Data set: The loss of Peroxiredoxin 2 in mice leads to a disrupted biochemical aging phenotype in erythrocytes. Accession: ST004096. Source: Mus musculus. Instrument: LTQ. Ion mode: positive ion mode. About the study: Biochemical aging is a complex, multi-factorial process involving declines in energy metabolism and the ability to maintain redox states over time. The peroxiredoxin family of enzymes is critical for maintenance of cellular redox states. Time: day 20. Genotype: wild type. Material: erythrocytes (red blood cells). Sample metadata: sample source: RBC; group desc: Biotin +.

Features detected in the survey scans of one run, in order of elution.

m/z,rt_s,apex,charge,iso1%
297.1,187,1.1e4,-,-
476.2,187,5.9e4,1,30
805.3,187,1.4e4,-,-
321.1,187,1.2e4,-,-
490.2,188,5.2e4,1,23
191.1,188,2.6e4,-,-
209.9,188,5.9e4,-,-
227.0,188,2.1e4,-,-
250.1,188,1.4e4,-,-
129.1,189,5.0e4,-,-
209.0,189,3.3e4,-,-
410.2,189,2.9e4,-,-
811.0,189,2.3e4,-,-
462.0,190,1.1e4,-,-
561.1,190,4.0e4,1,23
627.1,190,2.1e4,1,51
563.2,190,2.0e4,1,37
281.2,190,1.5e4,-,-
290.1,190,1.4e4,-,-
255.1,191,3.1e4,-,-
632.9,191,3.1e4,-,-
470.4,191,2.7e4,-,-
156.1,191,2.6e4,-,-
360.2,191,2.3e4,-,-
348.1,191,2.1e4,-,-
286.4,191,1.6e4,-,-
361.2,191,1.4e4,-,-
345.0,191,1.4e4,-,-
449.0,191,3.1e4,-,-
359.3,191,2.2e4,-,-
248.1,191,1.9e4,-,-
275.9,191,6.9e4,1,29
454.0,191,2.8e4,-,-
408.9,191,1.9e4,-,-
346.0,191,1.8e4,-,-
138.2,192,3.5e4,-,-
354.3,192,2.7e4,1,39
119.1,192,2.4e4,-,-
262.1,192,2.0e4,-,-
411.9,192,5.1e4,-,-
155.1,192,2.6e4,-,-
409.9,192,2.6e4,-,-
320.1,193,1.3e4,-,-
189.1,193,2.7e4,-,-
226.1,194,2.5e4,-,-
460.2,194,1.9e4,-,-
243.0,194,1.6e4,-,-
172.2,194,5.9e4,-,-
520.3,194,5.5e4,1,32
534.3,194,3.1e4,1,25
408.3,194,1.3e4,-,-
361.1,196,5.3e4,1,21
286.1,196,1.1e4,-,-
349.1,196,1.4e4,-,-
296.1,197,1.9e4,-,-
295.1,197,1.6e4,-,-
118.2,198,2.6e4,-,-
805.0,198,1.4e4,1,44
411.1,198,6.6e4,-,-
147.1,198,4.6e4,-,-
231.1,198,2.0e4,-,-
315.1,199,1.2e4,-,-
323.4,200,1.7e4,-,-
564.3,200,4.2e4,1,36
127.2,201,6.3e4,-,-
410.5,201,3.2e4,-,-
578.3,201,2.3e4,1,26
149.0,201,5.5e4,-,-
233.0,201,2.1e4,-,-
412.6,201,1.8e4,-,-
805.6,202,1.4e4,-,-
252.1,202,1.4e4,-,-
194.1,202,3.6e4,-,-
278.2,203,1.6e4,-,-
276.0,203,1.3e4,-,-
174.1,204,4.5e4,-,-
233.3,204,2.5e4,-,-
211.0,204,4.3e4,-,-
301.0,205,2.3e4,-,-
341.0,205,1.4e4,-,-
192.1,205,4.6e4,-,-
401.3,205,1.2e4,-,-
608.2,206,4.3e4,1,30
146.1,206,3.0e4,-,-
377.9,206,3.1e4,-,-
379.0,206,1.8e4,-,-
383.3,206,1.5e4,-,-
377.0,206,1.4e4,-,-
622.4,206,1.2e4,1,31
157.1,207,3.9e4,-,-
260.0,207,1.3e4,-,-
159.1,208,3.2e4,-,-
392.1,208,1.4e4,-,-
161.0,208,3.2e4,-,-
158.2,208,2.4e4,-,-
253.1,208,1.3e4,-,-
176.0,209,4.2e4,-,-
272.1,209,1.5e4,-,-
128.2,209,1.8e4,-,-
464.0,210,4.2e4,-,-
